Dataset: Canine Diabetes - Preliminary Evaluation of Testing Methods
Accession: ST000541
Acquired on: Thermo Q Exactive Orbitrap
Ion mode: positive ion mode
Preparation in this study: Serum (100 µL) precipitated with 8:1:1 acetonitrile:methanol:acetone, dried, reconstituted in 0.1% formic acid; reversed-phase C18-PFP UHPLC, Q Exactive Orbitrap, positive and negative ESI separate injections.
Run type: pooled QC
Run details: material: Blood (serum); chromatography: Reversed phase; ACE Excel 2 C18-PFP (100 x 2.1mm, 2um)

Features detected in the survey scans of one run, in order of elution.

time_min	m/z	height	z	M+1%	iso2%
1.18	177.0241	2.6e5	-	-	-
1.19	124.0336	6.7e5	-	-	-
1.19	165.0068	5.7e5	-	-	-
1.19	181.0083	2.2e5	-	-	-
1.19	142.0861	1.6e6	1	7	-
1.19	112.5256	7.7e5	-	-	-
1.19	100.0392	4.5e5	-	-	-
1.19	119.5193	3.9e5	-	-	-
1.19	219.1333	3.4e5	-	-	-
1.19	188.0915	3.2e5	-	-	-
1.19	150.0394	2.9e5	-	-	-
1.19	153.0578	2.8e5	-	-	-
1.19	85.5096	2.8e5	-	-	-
1.19	146.0810	2.7e5	-	-	-
1.19	171.0241	2.4e5	-	-	-
1.19	159.0135	2.3e5	-	-	-
1.19	187.1074	1.7e6	1	8	-
1.19	76.0393	1.4e6	-	-	-
1.19	140.0317	1.1e6	-	-	-
1.19	104.0220	2.7e5	-	-	-
1.19	206.0326	2.7e5	-	-	-
1.20	139.5308	1.8e6	1	1	-
1.20	110.0123	7.6e5	-	-	-
1.20	128.9857	6.5e5	-	-	-
1.20	74.0235	4.8e5	-	-	-
1.20	219.0170	4.4e5	-	-	-
1.20	237.0275	3.9e5	-	-	-
1.20	128.5246	3.2e5	-	-	-
1.20	131.0274	2.5e5	-	-	-
1.20	135.0027	1.5e6	-	-	-
1.20	152.0016	8.3e5	1	3	-
1.20	146.9962	6.4e5	-	-	-
1.20	178.0528	5.7e5	1	9	-
1.20	265.0225	3.6e5	-	-	-
1.20	190.9633	3.0e5	-	-	-
1.20	163.1074	2.7e5	-	-	-
1.20	199.0822	2.5e5	-	-	-
1.20	88.0390	2.4e5	-	-	-
1.21	91.0389	1.1e6	1	4	-
1.21	233.9816	5.6e5	1	11	-
1.21	152.0684	4.8e5	-	-	-
1.21	133.0605	4.3e5	-	-	-
1.21	134.1174	3.7e5	-	-	-
1.21	201.0066	2.9e5	-	-	-
1.21	84.0805	2.5e5	-	-	-
1.21	94.5151	1.4e6	-	-	-
1.21	155.0280	7.5e5	2	10	-
1.21	244.1110	3.3e5	-	-	-
1.21	179.0127	2.1e5	-	-	-
1.21	106.0231	1.7e6	-	-	-
1.21	188.0227	1.4e6	1	7	-
1.21	212.1024	8.4e5	1	10	-
1.21	94.0651	5.8e5	-	-	-
1.21	262.1278	5.0e5	1	13	-
1.21	132.1016	4.9e5	-	-	-
1.21	225.0344	3.6e5	1	24	-
1.21	99.5122	3.2e5	-	-	-
1.21	85.5097	3.1e5	-	-	-
1.22	205.0283	1.8e6	-	-	-
1.22	153.0135	7.4e5	-	-	-
1.22	219.0969	6.6e5	1	10	-
1.22	337.0134	6.5e5	-	-	-
1.22	98.9841	4.5e5	-	-	-
1.22	110.9752	2.8e5	-	-	-
1.22	251.0338	2.1e5	-	-	-
1.22	170.0121	1.5e6	1	5	-
1.22	176.0294	9.1e5	-	-	-
1.22	175.1074	8.2e5	1	7	-
1.22	115.5301	7.9e5	-	-	-
1.22	216.0174	5.6e5	-	-	-
1.22	207.0428	3.9e5	-	-	-
1.22	126.5364	3.4e5	-	-	-
1.22	97.9913	2.5e5	-	-	-
1.22	98.5120	9.2e5	-	-	-
1.23	113.9636	5.6e5	-	-	-
1.23	124.0392	2.7e5	-	-	-
1.24	166.0835	2.8e5	-	-	-
1.24	157.0969	1.3e6	1	8	-
1.25	175.0310	1.1e6	2	11	-
1.25	159.0762	5.0e5	-	-	-
1.26	117.0169	8.7e5	-	-	-
1.26	105.5090	5.3e5	-	-	-
1.26	95.0161	2.8e5	-	-	-
1.26	114.5143	2.2e5	-	-	-
1.26	166.0257	7.5e5	2	12	-
1.26	318.1652	3.9e5	1	12	-
1.27	84.0807	3.6e5	-	-	-
1.27	211.0684	5.9e5	1	7	-
1.27	291.1544	5.6e5	1	13	-
1.27	152.0678	3.9e5	-	-	-
1.27	116.5282	2.6e5	-	-	-
1.28	259.0918	6.8e5	1	10	-
1.28	233.1126	2.2e5	-	-	-
1.29	184.0577	6.2e5	1	7	-
1.29	127.0340	6.7e5	-	-	-
1.29	219.1335	4.3e5	1	11	-
1.29	102.0549	8.0e5	1	5	-
1.30	110.0600	8.0e5	1	6	-
1.31	167.0125	5.8e5	-	-	-
1.31	148.0599	2.4e5	-	-	-
1.32	102.0338	1.3e6	-	-	-
1.33	371.0192	3.0e5	1	18	-
1.34	247.0918	9.4e5	1	11	-
1.34	117.0545	4.0e5	-	-	-
1.34	120.0235	4.0e5	-	-	-
1.35	172.5416	4.9e5	2	13	-
1.35	269.0738	4.4e5	1	11	-
1.35	113.0345	1.3e6	1	4	-
1.35	146.0446	2.4e5	-	-	-
1.36	122.0191	4.8e5	-	-	-
1.38	166.0529	1.6e6	1	6	-
1.38	172.0402	7.2e5	-	-	-
1.38	100.0327	3.8e5	-	-	-
1.39	170.0243	2.6e5	-	-	-
1.39	111.0391	2.5e5	-	-	-
1.39	234.0102	2.2e5	-	-	-
1.39	267.0580	1.9e6	1	10	2
1.41	171.5337	1.3e6	-	-	-
1.41	209.0552	3.6e5	1	14	-
1.41	208.0940	2.2e5	-	-	-
1.42	176.1277	6.3e5	1	9	-
1.42	128.0704	2.8e5	1	9	-
1.42	131.0450	2.7e5	-	-	-
1.43	88.0757	2.9e5	-	-	-
1.44	134.0810	1.7e6	-	-	-
1.44	233.0762	3.5e5	1	9	-
1.44	135.0840	4.3e5	-	-	-
1.45	129.0518	9.0e5	1	4	-
1.49	178.0859	5.4e5	1	11	-
1.50	187.0709	5.8e5	1	8	-
1.50	159.0762	3.1e5	-	-	-
1.50	131.0338	8.0e5	1	4	-
1.51	123.5178	4.2e5	-	-	-
1.52	130.0974	4.6e5	1	6	-
1.53	91.0274	6.0e5	-	-	-
1.55	169.0605	4.9e5	1	7	-
1.55	217.1291	3.2e5	1	9	-
1.56	124.0631	3.2e5	-	-	-
1.57	112.0393	4.4e5	1	5	-
1.57	180.0991	3.0e5	1	8	-
1.59	167.0925	2.9e5	-	-	-
1.62	123.5178	6.1e5	-	-	-
1.62	131.0337	1.6e6	1	5	-
1.62	135.0257	4.8e5	-	-	-
1.62	85.0284	2.7e5	-	-	-
1.62	130.6020	2.2e5	-	-	-
1.63	269.1237	4.3e5	1	12	-
1.63	126.0204	3.9e5	-	-	-
1.63	193.0968	2.9e5	1	11	-
1.63	114.5126	2.7e5	-	-	-
1.63	92.5222	2.3e5	-	-	-
1.69	103.0501	2.5e5	-	-	-
1.69	150.0581	8.9e5	1	6	-
1.69	172.0399	4.6e5	1	6	5
1.71	162.0758	9.7e5	1	6	-
1.71	140.0680	9.7e5	1	5	-
1.71	87.0441	7.6e5	1	5	-
1.71	113.0309	2.5e5	-	-	-
1.72	144.5410	2.6e5	-	-	-
1.73	153.5464	7.8e5	-	-	-
1.74	189.1229	6.8e5	1	11	-
1.75	145.0491	4.2e5	-	-	-
1.75	132.0307	2.5e5	-	-	-
1.75	226.1279	1.2e6	1	10	-
1.75	188.1277	6.2e5	1	9	12
1.75	294.0137	3.5e5	1	8	-
1.76	270.9981	1.3e6	1	7	-
1.76	268.9597	4.9e5	1	10	-
1.76	197.0140	3.0e5	2	17	-
1.76	232.0121	4.8e5	-	-	-
1.76	100.0231	4.5e5	-	-	-
1.77	208.0632	3.8e5	-	-	-
1.77	230.0451	2.6e5	-	-	-
1.77	252.5295	2.5e5	2	21	-
1.77	208.5220	2.3e5	2	26	-
1.77	375.0099	7.4e5	-	-	-
1.77	191.0169	5.4e5	-	-	-
1.77	390.9818	4.9e5	1	20	-
1.77	504.0522	4.1e5	1	24	-
1.77	543.0381	3.6e5	1	23	-
1.77	84.0442	1.2e6	-	-	-
1.77	190.0819	4.5e5	-	-	-
1.78	170.0321	1.8e6	-	-	-
1.78	298.0773	1.5e6	1	11	2
1.78	252.9872	1.1e6	-	-	-
1.78	142.0246	4.8e5	-	-	-
1.78	178.5412	3.9e5	-	-	-
1.78	168.0274	3.8e5	-	-	-
1.78	281.0734	3.6e5	1	8	-
1.78	131.0469	3.5e5	-	-	-
1.78	189.0868	3.3e5	-	-	-
1.78	120.5362	4.0e5	-	-	-
1.78	382.0294	3.9e5	-	-	-
1.78	111.5311	3.5e5	-	-	-
1.78	143.5390	8.1e5	-	-	-
1.78	83.0603	1.2e6	-	-	-
1.78	229.9739	5.9e5	-	-	-
1.80	214.0018	4.2e5	-	-	-
1.80	162.0236	2.2e5	-	-	-
1.80	123.0259	4.0e5	-	-	-
1.80	109.0284	3.9e5	-	-	-
1.80	226.0791	2.5e5	-	-	-
1.81	134.5336	1.5e6	-	-	-
1.82	129.0547	2.3e5	-	-	-
1.82	116.0705	1.2e6	1	5	-
1.83	138.0521	2.2e5	-	-	-
1.85	154.0472	5.3e5	1	6	-
1.86	114.0549	7.1e5	1	7	-
1.86	102.0338	6.9e5	-	-	-
1.86	145.5126	9.3e5	-	-	-
1.86	215.0157	5.3e5	1	10	-
1.86	157.0206	3.2e5	-	-	-
1.86	154.5178	2.8e5	2	10	-
1.87	210.0604	1.1e6	1	7	2
1.87	129.0181	9.2e5	1	5	-
1.87	147.0285	5.1e5	1	7	-
1.87	175.0233	3.7e5	1	8	-
1.87	193.0340	2.3e5	-	-	-
1.88	147.0761	4.0e5	1	5	-
1.90	115.0501	2.3e5	-	-	-
1.91	96.0444	2.4e5	-	-	-
1.93	175.1074	1.2e6	1	7	-
1.93	139.0499	1.1e6	1	7	-
1.93	188.1277	6.3e5	1	12	-
1.94	184.9851	5.1e5	-	-	-
1.95	175.0013	8.0e5	1	6	-
1.95	177.0629	3.5e5	-	-	-
1.96	182.1033	1.7e6	-	-	-
1.96	273.0836	9.5e5	1	11	-
1.96	83.0604	8.5e5	1	6	-
1.96	183.0509	4.2e5	-	-	-
1.96	220.9976	4.1e5	-	-	-
1.96	109.0759	9.5e5	1	6	-
1.96	126.5237	4.9e5	-	-	-
1.97	138.0427	1.1e6	1	3	-
1.97	117.5185	3.0e5	-	-	-
1.97	199.0457	3.0e5	-	-	-
1.98	152.0703	6.3e5	1	9	-
1.99	186.9805	2.1e5	-	-	-
2.05	117.0546	6.0e5	1	6	-
2.05	99.0441	3.6e5	1	7	-
2.08	127.0364	1.6e6	1	4	-
2.08	207.0172	5.7e5	1	6	-
2.08	97.9913	2.6e5	-	-	-
2.08	189.0066	1.8e6	1	6	1
2.08	204.9790	1.8e6	1	6	4
2.08	105.0546	1.4e6	1	5	-
2.08	122.0362	1.3e6	-	-	-
2.08	124.0281	7.4e5	-	-	-
2.08	176.0514	5.8e5	2	13	-
2.08	149.0183	5.7e5	1	5	4
2.08	144.5412	5.1e5	-	-	-
2.08	247.0483	3.6e5	-	-	-
2.08	293.0537	3.2e5	1	10	-
2.08	263.0206	2.4e5	-	-	-
2.08	188.0914	2.4e5	1	9	-
2.08	133.5349	2.3e5	-	-	-
2.08	83.0216	2.3e5	-	-	-
2.08	193.0284	2.2e5	-	-	-
2.08	184.0278	2.2e5	-	-	-
2.09	110.5283	7.2e5	-	-	-
2.09	101.5229	3.9e5	-	-	-
2.16	160.0964	1.5e6	1	8	-
2.16	70.0126	9.5e5	-	-	-
2.17	219.1336	4.0e5	-	-	-
2.18	169.0330	8.2e5	-	-	-
2.18	176.0657	3.8e5	-	-	-
2.18	115.0281	2.9e5	-	-	-
2.18	154.0470	1.4e6	-	-	-
2.18	70.0126	1.2e6	-	-	-
2.18	232.0264	2.3e5	-	-	-
2.19	216.0537	6.6e5	1	7	-
2.19	114.0550	4.9e5	-	-	-
2.19	263.1957	2.6e5	-	-	-
2.19	90.0549	6.5e5	-	-	-
2.19	115.0505	2.5e5	-	-	-
2.19	133.0990	1.5e6	-	-	-
2.20	83.0603	8.9e5	-	-	-
2.20	168.0627	4.8e5	-	-	-
2.21	139.9631	4.1e5	-	-	-
2.21	79.5195	2.1e5	-	-	-
2.22	147.0842	2.3e5	-	-	-
2.25	129.0259	5.8e5	-	-	-
2.25	117.5178	1.1e6	-	-	-
2.25	108.5125	1.0e6	-	-	-
2.25	174.9911	4.4e5	1	5	-
2.25	119.0337	3.8e5	-	-	-
2.25	202.9858	3.2e5	-	-	-
2.25	105.0367	2.8e5	-	-	-
2.25	213.9790	2.4e5	-	-	-
2.25	198.0072	2.2e5	-	-	-
2.25	218.9580	2.2e5	-	-	-
2.26	120.0203	1.0e6	-	-	-
2.26	141.0155	2.6e5	1	11	-
2.27	140.0229	7.6e5	-	-	-
2.27	261.0275	2.4e5	1	13	-
2.29	145.0312	3.4e5	1	6	-
2.29	162.0580	3.4e5	-	-	-
2.29	101.5229	9.6e5	-	-	-
2.30	87.0441	9.1e5	1	5	-
2.30	124.0279	3.7e5	-	-	-
2.30	167.0291	2.4e5	-	-	-
2.30	113.0309	1.7e6	-	-	-
2.30	144.5411	1.4e6	1	2	-
2.30	204.9789	9.1e5	1	6	3
2.30	207.0171	8.4e5	1	6	-
2.30	176.0514	7.6e5	2	13	-
2.30	105.0546	7.5e5	1	4	-
2.30	142.0385	3.5e5	-	-	-
2.30	122.5379	3.2e5	-	-	-
2.30	133.5349	2.7e5	-	-	-
2.30	184.0277	2.5e5	-	-	-
2.30	293.0537	2.3e5	1	11	-
2.30	247.0482	2.2e5	-	-	-
2.30	149.0182	4.1e5	-	-	-
2.33	144.6049	8.8e5	-	-	-
2.35	86.0600	2.8e5	-	-	-
2.40	83.0216	2.9e5	-	-	-
2.42	120.0236	3.7e5	-	-	-
2.43	203.1386	1.3e6	1	10	-
2.43	128.0192	4.9e5	-	-	-
2.45	96.1591	8.3e5	-	-	-
2.45	219.1335	2.7e5	-	-	-
2.46	83.0603	9.7e5	-	-	-
2.46	232.0263	3.0e5	-	-	-
2.46	216.0537	8.3e5	1	7	-
2.46	234.0644	2.5e5	-	-	-
2.47	347.1478	3.0e5	-	-	-
2.47	126.9897	2.6e5	-	-	-
2.47	432.2376	3.3e5	-	-	-
2.48	75.0311	4.0e5	-	-	-
2.48	91.1131	1.3e6	-	-	-
2.48	81.5206	9.2e5	-	-	-
2.48	176.0657	4.2e5	-	-	-
2.48	160.1031	3.1e5	-	-	-
2.48	137.1182	6.8e5	-	-	-
2.48	263.1957	4.9e5	-	-	-
2.49	140.0679	1.4e6	-	-	-
2.51	131.9419	6.8e5	-	-	-
2.51	188.0542	4.6e5	-	-	-
2.51	79.5195	2.2e5	-	-	-
2.52	166.0719	7.8e5	-	-	-
2.54	92.5223	2.2e5	-	-	-
2.54	81.5206	7.0e5	-	-	-
2.56	173.0782	4.5e5	-	-	-
2.58	139.9820	6.9e5	-	-	-
2.58	83.0216	2.9e5	-	-	-
2.59	111.0916	2.8e5	1	6	-
2.60	157.0969	1.4e6	1	8	-
2.60	130.0863	1.1e6	1	6	-
2.64	294.1540	2.7e5	-	-	-
2.65	91.0274	5.6e5	-	-	-
2.70	205.0637	8.4e5	1	7	4
2.76	183.0417	3.1e5	2	18	-
2.76	171.5337	1.3e6	2	13	-
2.76	267.0581	7.2e5	1	11	-
2.76	329.0284	2.4e5	1	14	-
2.81	169.0604	2.9e5	1	11	-
2.84	139.0501	1.2e6	1	7	-
2.84	121.0396	2.5e5	-	-	-
2.91	114.0550	4.2e5	1	7	-
2.91	116.1070	3.6e5	-	-	-
2.91	202.1069	2.2e5	-	-	-
2.94	294.1541	3.8e5	1	16	-
2.95	129.0657	1.1e6	1	5	-
2.98	188.1278	2.7e5	-	-	-
3.05	136.9530	1.0e6	-	-	-
3.06	162.0580	7.4e5	-	-	-
3.07	153.0405	3.5e5	-	-	-
3.09	200.1277	2.3e5	1	10	-
3.11	156.0653	2.6e5	1	9	-
3.14	199.0458	2.6e5	-	-	-
3.14	169.0354	8.8e5	1	5	-
3.16	153.0520	4.7e5	1	6	-
3.16	113.0597	5.2e5	-	-	-
3.21	143.0676	2.2e5	-	-	-
3.29	162.0580	5.5e5	-	-	-
3.30	145.0312	2.7e5	-	-	-
3.31	134.9866	2.7e5	-	-	-
3.32	83.0604	8.9e5	-	-	-
3.34	172.1328	2.7e5	-	-	-
3.34	123.0439	1.8e6	-	-	-
3.34	119.0490	8.0e5	1	8	-
3.34	220.0365	6.0e5	-	-	-
3.34	171.0746	5.9e5	-	-	-
3.34	363.1540	5.6e5	-	-	-
3.34	107.0486	3.9e5	1	5	-
3.34	210.0830	3.7e5	-	-	-
3.34	142.0954	3.5e5	-	-	-
3.34	106.9919	2.6e5	-	-	-
3.35	147.0438	7.7e5	-	-	-
3.35	266.0328	7.6e5	1	12	-
3.35	260.1602	2.7e5	1	7	-
3.35	385.1357	2.3e5	-	-	-
3.37	160.0967	2.4e5	-	-	-
3.37	118.9425	1.2e6	-	-	-
3.37	135.9453	2.2e5	-	-	-
3.38	100.0328	3.2e5	-	-	-
3.38	168.0628	3.1e5	1	5	-
3.40	160.1077	6.2e5	-	-	-
